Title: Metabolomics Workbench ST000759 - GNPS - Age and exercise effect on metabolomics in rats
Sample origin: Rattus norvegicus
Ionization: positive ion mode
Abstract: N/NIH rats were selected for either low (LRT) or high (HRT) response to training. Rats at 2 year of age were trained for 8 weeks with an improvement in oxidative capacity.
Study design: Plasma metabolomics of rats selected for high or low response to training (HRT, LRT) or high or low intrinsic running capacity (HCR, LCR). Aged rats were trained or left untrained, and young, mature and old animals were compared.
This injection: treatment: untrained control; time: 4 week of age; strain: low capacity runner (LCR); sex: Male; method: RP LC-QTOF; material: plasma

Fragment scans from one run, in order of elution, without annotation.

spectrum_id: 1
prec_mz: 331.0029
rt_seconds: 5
mass: [88.110, 91.051, 92.054, 98.979, 123.029, 149.016, 150.021, 174.985, 176.977, 205.074, 205.084, 206.077, 210.945, 210.973, 211.058, 252.984, 254.978, 255.005, 270.879, 286.890, 290.061, 314.134]
rel_int: [1505, 3569, 2612, 10000, 565, 5962, 3708, 3501, 1930, 984, 802, 1060, 1035, 591, 776, 2549, 650, 488, 880, 345, 693, 8345]

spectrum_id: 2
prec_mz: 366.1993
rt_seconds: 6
mass: [88.112, 139.019, 181.063, 201.047, 240.127, 279.093, 282.140, 282.185, 283.151, 283.183, 283.205, 306.152, 324.189, 349.147, 349.294, 366.203]
rel_int: [4514, 320, 720, 1621, 328, 10000, 355, 377, 356, 411, 356, 613, 607, 309, 617, 4009]

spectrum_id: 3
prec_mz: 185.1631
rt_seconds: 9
mass: [58.066, 59.057, 84.043, 84.078, 101.104, 102.087, 108.075, 126.085, 143.075, 143.111, 167.088, 167.100, 168.074]
rel_int: [880, 624, 1528, 10000, 516, 302, 622, 6431, 1023, 614, 332, 1105, 998]

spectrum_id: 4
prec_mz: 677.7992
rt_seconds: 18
mass: [89.056, 133.079, 177.104, 215.118, 283.163, 327.187, 371.211, 415.236, 459.261, 663.949, 667.355, 667.555, 669.112, 669.361, 670.760, 670.962, 672.030, 673.369, 673.620, 674.166, 674.367, 674.567]
rel_int: [6645, 10000, 5145, 2320, 1880, 1990, 1997, 1832, 1822, 2228, 3844, 2279, 1859, 1859, 5418, 3208, 2154, 3057, 2426, 8377, 5202, 2527]

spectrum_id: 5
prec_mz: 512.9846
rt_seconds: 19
mass: [87.041, 89.057, 133.080, 177.104, 195.114, 221.128, 239.138, 283.163, 287.136, 327.187, 331.160, 371.211, 375.184, 415.236, 419.210, 459.260, 495.938, 496.273, 501.614, 501.948, 503.284, 507.289]
rel_int: [900, 4150, 6484, 3311, 1169, 1111, 1561, 1754, 632, 1885, 723, 1958, 753, 2385, 661, 2134, 5801, 801, 9795, 1669, 1488, 10000]

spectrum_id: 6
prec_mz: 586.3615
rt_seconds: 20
mass: [89.061, 133.086, 177.112, 221.139, 239.149, 283.176, 327.204, 371.228, 415.255, 459.282, 476.307, 503.307, 520.335, 547.334, 564.360, 569.337, 569.671, 575.013, 575.348, 580.688, 581.023, 586.363]
rel_int: [2856, 4849, 2734, 866, 813, 1158, 1250, 1478, 1688, 1609, 592, 1338, 605, 1101, 656, 2233, 618, 6001, 2183, 8267, 2847, 10000]

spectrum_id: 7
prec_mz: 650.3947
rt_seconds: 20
mass: [89.061, 133.086, 177.112, 195.123, 221.139, 239.149, 243.123, 283.176, 287.150, 327.202, 331.176, 371.228, 375.200, 415.256, 419.229, 459.278, 463.257, 503.308, 611.355, 633.370, 641.883, 650.396]
rel_int: [1345, 2761, 1541, 501, 482, 801, 451, 856, 657, 831, 639, 793, 763, 664, 548, 562, 404, 385, 515, 6279, 10000, 9507]

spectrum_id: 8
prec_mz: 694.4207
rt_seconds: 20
mass: [89.061, 133.086, 177.112, 195.123, 221.139, 239.148, 283.175, 287.149, 327.200, 331.176, 371.228, 375.201, 415.252, 419.229, 459.280, 463.255, 503.309, 507.279, 677.395, 685.908, 692.211, 694.421]
rel_int: [975, 2091, 1145, 287, 378, 575, 648, 384, 702, 466, 544, 539, 574, 493, 461, 335, 325, 291, 4365, 8950, 315, 10000]

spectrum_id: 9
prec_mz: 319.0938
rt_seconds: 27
mass: [94.931, 136.940, 138.938, 162.905, 176.873, 176.933, 198.952, 218.943, 220.942, 236.083, 236.917, 237.092, 237.153, 259.084, 261.104, 274.911, 301.158, 301.193, 319.093]
rel_int: [383, 1229, 2201, 114, 92, 199, 112, 691, 1030, 91, 675, 91, 69, 159, 96, 812, 137, 69, 10000]

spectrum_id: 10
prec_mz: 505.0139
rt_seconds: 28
mass: [151.122, 187.099, 267.062, 285.077, 395.042, 444.914, 505.014]
rel_int: [173, 945, 65, 256, 1418, 60, 10000]

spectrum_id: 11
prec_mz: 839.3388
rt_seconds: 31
mass: [425.137, 453.167, 839.339]
rel_int: [3406, 10000, 1180]

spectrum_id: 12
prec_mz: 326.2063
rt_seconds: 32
mass: [85.037, 88.113, 119.083, 135.082, 175.108, 197.139, 217.159, 233.152, 247.173, 249.191, 255.172, 263.202, 266.144, 273.191, 291.165, 291.193, 291.213, 291.233, 309.206, 309.225, 309.258, 326.209]
rel_int: [152, 1842, 135, 160, 182, 154, 162, 168, 130, 195, 176, 134, 292, 182, 141, 526, 141, 141, 193, 629, 145, 10000]
